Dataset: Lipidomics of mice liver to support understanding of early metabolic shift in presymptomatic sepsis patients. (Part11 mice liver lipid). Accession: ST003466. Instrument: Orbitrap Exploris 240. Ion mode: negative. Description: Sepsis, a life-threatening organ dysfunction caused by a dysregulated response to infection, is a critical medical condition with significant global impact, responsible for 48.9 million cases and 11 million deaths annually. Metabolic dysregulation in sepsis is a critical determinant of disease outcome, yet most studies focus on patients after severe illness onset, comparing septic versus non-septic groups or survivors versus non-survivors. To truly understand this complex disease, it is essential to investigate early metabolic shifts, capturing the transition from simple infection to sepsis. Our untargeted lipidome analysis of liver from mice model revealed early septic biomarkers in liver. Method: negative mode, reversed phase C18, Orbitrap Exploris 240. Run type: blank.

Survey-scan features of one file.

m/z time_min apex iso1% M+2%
593.853 15.84 2.4e4 - -
856.768 15.84 2.4e4 - -
752.712 15.85 2.9e4 - -
239.949 15.86 3.2e4 - -
390.879 15.86 3.1e4 - -
410.935 15.87 4.9e4 - -
204.957 15.87 3.1e4 - -
796.740 15.89 4.3e4 - -
496.833 15.89 3.4e4 - -
864.728 15.89 3.3e4 - -
492.821 15.89 2.9e4 - -
494.106 15.90 3.0e4 - -
813.730 15.90 2.7e4 - -
315.877 15.90 2.6e4 - -
809.718 15.91 4.6e4 - -
875.588 15.91 3.6e4 - -
874.614 15.91 2.7e4 - -
906.769 15.91 2.7e4 - -
764.848 15.91 2.5e4 - -
564.820 15.92 4.1e4 - -
838.786 15.92 3.3e4 - -
797.743 15.93 3.8e4 - -
754.822 15.93 2.5e4 - -
552.856 15.93 2.5e4 - -
646.787 15.94 3.0e4 - -
916.801 15.94 2.6e4 - -
506.861 15.95 5.4e4 - -
786.711 15.95 3.6e4 - -
789.791 15.95 2.8e4 - -
229.921 15.96 3.4e4 - -
760.768 15.96 2.7e4 - -
643.850 15.96 2.6e4 - -
873.611 15.97 3.3e4 - -
618.844 15.97 2.8e4 - -
796.802 15.97 2.7e4 - -
208.936 15.98 2.8e4 - -
611.832 15.99 3.0e4 - -
507.294 15.99 2.9e4 - -
562.823 16.01 5.2e4 - -
426.848 16.01 4.2e4 - -
660.826 16.01 2.5e4 - -
217.865 16.02 2.6e4 - -
866.793 16.03 2.8e4 - -
478.390 16.03 2.8e4 - -
714.777 16.03 2.6e4 - -
902.759 16.03 2.5e4 - -
316.887 16.04 2.8e4 - -
615.844 16.04 2.6e4 - -
390.892 16.04 2.6e4 - -
422.896 16.05 2.8e4 - -
529.868 16.05 2.5e4 - -
810.755 16.06 2.9e4 - -
569.846 16.06 2.5e4 - -
563.835 16.07 3.1e4 - -
679.818 16.07 2.6e4 - -
788.777 16.08 2.9e4 - -
803.831 16.08 2.8e4 - -
311.934 16.08 2.5e4 - -
793.802 16.09 3.2e4 - -
861.789 16.10 3.0e4 - -
520.839 16.12 3.7e4 - -
620.844 16.12 2.9e4 - -
682.819 16.13 4.0e4 - -
528.852 16.13 2.5e4 - -
311.944 16.14 4.8e4 - -
438.874 16.14 4.5e4 - -
792.789 16.14 4.3e4 - -
728.811 16.14 3.0e4 - -
543.875 16.15 3.7e4 - -
920.714 16.15 3.6e4 - -
637.833 16.15 3.1e4 - -
552.856 16.15 2.6e4 - -
870.804 16.16 3.7e4 - -
692.849 16.16 3.1e4 - -
515.900 16.16 2.5e4 - -
922.818 16.16 2.5e4 - -
392.856 16.16 2.5e4 - -
860.778 16.17 3.8e4 - -
233.155 16.17 2.5e4 - -
496.833 16.18 3.1e4 - -
449.312 16.19 3.2e4 - -
778.813 16.19 2.8e4 - -
688.832 16.19 2.7e4 - -
597.133 16.20 2.7e4 - -
797.735 16.20 2.6e4 - -
714.774 16.20 2.5e4 - -
209.080 16.20 2.5e4 - -
217.865 16.21 2.9e4 - -
575.862 16.21 2.6e4 - -
780.746 16.22 4.8e4 49 -
768.784 16.22 3.0e4 - -
796.800 16.22 2.7e4 - -
488.887 16.24 4.0e4 - -
722.787 16.24 2.8e4 - -
799.822 16.24 2.7e4 - -
493.853 16.25 3.2e4 - -
659.827 16.25 2.4e4 - -
651.875 16.26 3.0e4 - -
305.927 16.26 2.7e4 - -
342.947 16.26 2.5e4 - -
719.861 16.26 2.5e4 - -
654.798 16.27 2.6e4 - -
404.882 16.28 3.6e4 - -
848.813 16.28 3.5e4 - -
204.957 16.28 3.0e4 - -
596.840 16.28 2.9e4 - -
227.494 16.28 2.7e4 - -
537.858 16.28 2.7e4 - -
492.109 16.28 2.7e4 - -
778.812 16.29 3.5e4 - -
274.982 16.29 2.7e4 - -
666.060 16.29 2.6e4 - -
363.942 16.30 4.4e4 - -
569.846 16.30 3.2e4 - -
350.928 16.30 2.7e4 - -
428.845 16.30 2.7e4 - -
614.832 16.30 2.6e4 - -
618.845 16.30 2.5e4 - -
594.122 16.32 2.6e4 - -
766.785 16.33 5.1e4 - -
579.812 16.33 2.9e4 - -
309.174 16.33 2.7e4 - -
700.795 16.35 4.7e4 - -
521.854 16.35 4.1e4 - -
512.166 16.35 3.2e4 - -
218.874 16.35 3.0e4 - -
946.655 16.35 2.7e4 - -
326.866 16.35 2.6e4 - -
727.813 16.35 2.5e4 - -
870.804 16.36 3.8e4 - -
856.765 16.36 3.1e4 - -
647.799 16.36 3.0e4 - -
597.856 16.36 2.7e4 - -
295.043 16.36 2.7e4 - -
208.977 16.36 2.6e4 - -
243.946 16.36 2.5e4 - -
461.116 16.37 3.3e4 - -
206.942 16.37 3.2e4 - -
646.787 16.37 3.2e4 - -
682.818 16.37 2.9e4 - -
611.862 16.37 2.6e4 - -
838.784 16.38 3.9e4 - -
390.892 16.38 3.3e4 - -
478.390 16.38 3.2e4 - -
585.272 16.38 3.2e4 - -
342.969 16.38 2.4e4 - -
710.824 16.39 3.5e4 - -
711.835 16.39 3.0e4 - -
461.881 16.39 3.0e4 - -
494.106 16.39 2.5e4 - -
610.817 16.40 2.6e4 - -
764.848 16.40 2.5e4 - -
643.850 16.41 3.5e4 - -
543.846 16.41 2.9e4 - -
830.757 16.42 3.1e4 - -
714.772 16.42 3.1e4 - -
750.807 16.42 2.7e4 - -
218.934 16.43 3.0e4 - -
447.918 16.44 2.6e4 - -
705.820 16.44 2.5e4 - -
201.941 16.45 3.3e4 - -
696.861 16.47 3.0e4 - -
490.823 16.47 2.9e4 - -
334.897 16.47 2.8e4 - -
902.758 16.48 2.9e4 - -
515.131 16.48 2.8e4 - -
350.928 16.48 2.6e4 - -
495.245 16.49 3.0e4 - -
422.230 16.49 2.6e4 - -
803.831 16.50 3.2e4 - -
721.802 16.50 2.9e4 - -
683.831 16.50 2.6e4 - -
334.940 16.50 2.5e4 - -
642.836 16.51 4.5e4 - -
808.773 16.51 3.6e4 - -
762.770 16.51 3.2e4 - -
821.753 16.51 2.5e4 - -
492.109 16.51 2.5e4 - -
298.156 16.53 2.7e4 - -
575.862 16.54 4.3e4 - -
618.845 16.54 2.6e4 - -
227.967 16.56 3.3e4 - -
239.067 16.56 2.6e4 - -
789.790 16.58 3.4e4 - -
227.495 16.58 2.8e4 - -
830.758 16.58 2.7e4 - -
809.849 16.58 2.5e4 - -
793.802 16.60 3.1e4 - -
529.146 16.60 2.8e4 - -
922.817 16.60 2.8e4 - -
689.848 16.61 3.7e4 - -
928.765 16.61 3.6e4 - -
746.792 16.61 2.8e4 - -
390.893 16.61 2.5e4 - -
303.939 16.61 2.5e4 - -
217.865 16.62 2.5e4 - -
762.773 16.63 3.0e4 - -
294.885 16.63 2.6e4 - -
647.800 16.64 2.5e4 - -
630.811 16.65 5.0e4 - -
768.783 16.65 3.7e4 - -
615.843 16.65 2.9e4 - -
447.143 16.65 2.8e4 - -
422.896 16.66 2.8e4 - -
678.804 16.66 2.7e4 - -
420.899 16.67 4.8e4 - -
945.651 16.67 3.9e4 - -
912.787 16.67 2.9e4 - -
546.908 16.67 2.5e4 - -
286.921 16.67 2.5e4 - -
498.848 16.69 3.2e4 - -
770.865 16.69 2.7e4 - -
254.957 16.69 2.6e4 - -
355.158 16.69 2.6e4 - -
620.844 16.70 3.1e4 - -
836.771 16.70 3.0e4 - -
850.749 16.70 2.8e4 - -
673.832 16.71 2.9e4 - -
591.839 16.71 2.7e4 - -
428.845 16.71 2.6e4 - -
848.813 16.71 2.6e4 - -
394.853 16.72 3.0e4 - -
639.856 16.72 2.9e4 - -
908.774 16.73 3.0e4 - -
492.109 16.73 2.6e4 - -
354.909 16.74 4.0e4 - -
396.891 16.74 2.6e4 - -
659.826 16.74 2.5e4 - -
709.835 16.74 2.5e4 - -
392.856 16.75 2.8e4 - -
861.790 16.75 2.7e4 - -
369.127 16.75 2.5e4 - -
381.868 16.77 3.4e4 - -
342.969 16.77 3.2e4 - -
760.836 16.77 3.1e4 - -
504.135 16.77 2.9e4 - -
294.885 16.78 3.3e4 - -
719.863 16.78 2.8e4 - -
461.881 16.78 2.5e4 - -
478.922 16.79 4.7e4 - -
628.796 16.79 3.4e4 - -
543.874 16.81 4.2e4 - -
201.941 16.81 3.3e4 - -
922.818 16.81 3.3e4 - -
515.899 16.81 2.8e4 - -
735.844 16.82 4.9e4 - -
306.937 16.82 3.2e4 - -
498.848 16.82 2.5e4 - -
520.838 16.83 3.3e4 - -
342.883 16.83 3.3e4 - -
511.884 16.83 3.0e4 - -
218.934 16.83 2.8e4 - -
750.807 16.83 2.7e4 - -
876.821 16.83 2.5e4 - -
834.771 16.84 4.2e4 - -
840.788 16.84 4.0e4 - -
928.766 16.84 3.7e4 - -
296.951 16.84 3.5e4 - -
300.004 16.84 2.7e4 - -
239.949 16.85 4.3e4 - -
453.867 16.85 4.0e4 - -
529.869 16.85 3.1e4 - -
250.965 16.85 2.9e4 - -
614.896 16.85 2.8e4 - -
443.897 16.85 2.8e4 - -
732.816 16.85 2.7e4 - -
353.200 16.85 2.6e4 - -
475.175 16.85 2.6e4 - -
344.135 16.86 5.6e4 - -
654.799 16.86 3.6e4 - -
558.871 16.86 3.1e4 - -
496.832 16.86 3.1e4 - -
492.109 16.86 3.0e4 - -
860.847 16.86 2.8e4 - -
631.821 16.86 2.8e4 - -
632.807 16.87 4.2e4 - -
581.526 16.87 3.6e4 - -
546.844 16.87 3.5e4 - -
679.819 16.87 3.5e4 - -
673.834 16.87 3.1e4 - -
406.881 16.87 2.7e4 - -
569.846 16.87 2.5e4 - -
620.844 16.88 4.1e4 - -
815.794 16.88 3.7e4 - -
309.174 16.88 3.4e4 - -
688.832 16.88 3.1e4 - -
312.876 16.88 3.1e4 - -
921.711 16.89 5.0e4 - -
609.558 16.89 3.8e4 - -
521.913 16.89 2.8e4 - -
436.894 16.89 2.6e4 - -
271.921 16.90 3.4e4 - -
790.775 16.90 3.0e4 - -
340.203 16.91 5.3e4 - -
229.921 16.91 4.3e4 - -
217.866 16.91 4.1e4 - -
422.230 16.91 3.5e4 - -
297.869 16.91 3.2e4 - -
596.840 16.91 3.2e4 - -
692.849 16.93 4.3e4 - -
494.106 16.93 2.8e4 - -
918.808 16.93 2.7e4 - -
334.898 16.93 2.5e4 - -
698.798 16.94 5.5e4 - -
489.214 16.94 3.1e4 - -
770.796 16.94 2.7e4 - -
987.696 16.95 3.6e4 - -
666.060 16.95 2.9e4 - -
383.143 16.95 2.6e4 - -
245.893 16.95 2.5e4 - -
912.788 16.96 3.5e4 - -
359.874 16.97 3.4e4 - -
615.844 16.97 3.1e4 - -
206.942 16.97 2.9e4 - -
729.177 16.97 2.5e4 - -
295.955 16.98 3.5e4 - -
422.836 16.98 2.6e4 - -
792.788 16.99 4.0e4 - -
561.840 16.99 3.8e4 - -
848.813 16.99 3.4e4 - -
918.808 16.99 3.3e4 - -
511.885 16.99 2.5e4 - -
876.821 17.00 2.7e4 - -
342.969 17.00 2.5e4 - -
651.875 17.01 3.2e4 - -
290.873 17.01 3.0e4 - -
340.899 17.01 2.8e4 - -
657.889 17.01 2.8e4 - -
768.782 17.02 3.5e4 - -
392.856 17.02 3.2e4 - -
614.896 17.02 2.8e4 - -
757.837 17.02 2.8e4 - -
639.857 17.02 2.8e4 - -
249.905 17.02 2.5e4 - -
520.838 17.04 2.9e4 - -
339.912 17.04 2.8e4 - -
228.963 17.06 4.2e4 - -
750.807 17.06 3.1e4 - -
583.887 17.06 2.8e4 - -
922.818 17.07 3.0e4 - -
696.861 17.07 2.6e4 - -
574.849 17.08 4.9e4 - -
569.845 17.08 2.7e4 - -
282.941 17.09 2.9e4 - -
902.760 17.10 3.3e4 - -
921.713 17.10 3.0e4 - -
605.845 17.10 3.0e4 - -
431.929 17.10 2.5e4 - -
692.849 17.11 3.5e4 - -
579.872 17.11 3.2e4 - -
537.858 17.11 3.2e4 - -
586.811 17.11 3.0e4 - -
443.897 17.11 2.6e4 - -
451.852 17.12 3.1e4 - -
227.494 17.12 2.9e4 - -
585.271 17.12 2.8e4 - -
452.884 17.12 2.5e4 - -
673.834 17.12 2.5e4 - -
222.028 17.12 2.5e4 - -
918.806 17.13 3.7e4 - -
646.786 17.13 3.0e4 - -
664.827 17.16 2.8e4 - -
507.294 17.17 3.6e4 - -
512.166 17.17 3.4e4 - -
747.806 17.18 3.1e4 - -
350.928 17.18 3.0e4 - -
637.833 17.18 2.8e4 - -
711.836 17.18 2.5e4 - -
575.863 17.19 2.9e4 - -
587.827 17.19 2.9e4 - -
643.850 17.19 2.9e4 - -
682.820 17.19 2.6e4 - -
342.051 17.19 2.5e4 - -
803.831 17.20 3.3e4 - -
274.960 17.20 2.9e4 - -
809.848 17.21 3.6e4 - -
390.893 17.21 3.1e4 - -
496.833 17.21 2.9e4 - -
383.865 17.21 2.7e4 - -
848.812 17.21 2.7e4 - -
815.793 17.22 3.0e4 - -
410.162 17.22 2.5e4 - -
461.116 17.23 3.2e4 - -
861.793 17.23 2.9e4 - -
318.952 17.23 2.6e4 - -
624.862 17.24 4.3e4 - -
639.857 17.24 3.6e4 - -
842.789 17.24 3.4e4 - -
651.873 17.24 3.4e4 - -
274.982 17.24 3.2e4 - -
422.230 17.24 2.8e4 - -
784.829 17.24 2.6e4 - -
227.967 17.25 3.7e4 - -
838.782 17.25 3.3e4 - -
768.784 17.25 2.5e4 - -
719.863 17.28 3.6e4 - -
793.802 17.28 2.9e4 - -
515.899 17.28 2.7e4 - -
631.821 17.28 2.5e4 - -
767.796 17.29 2.5e4 - -
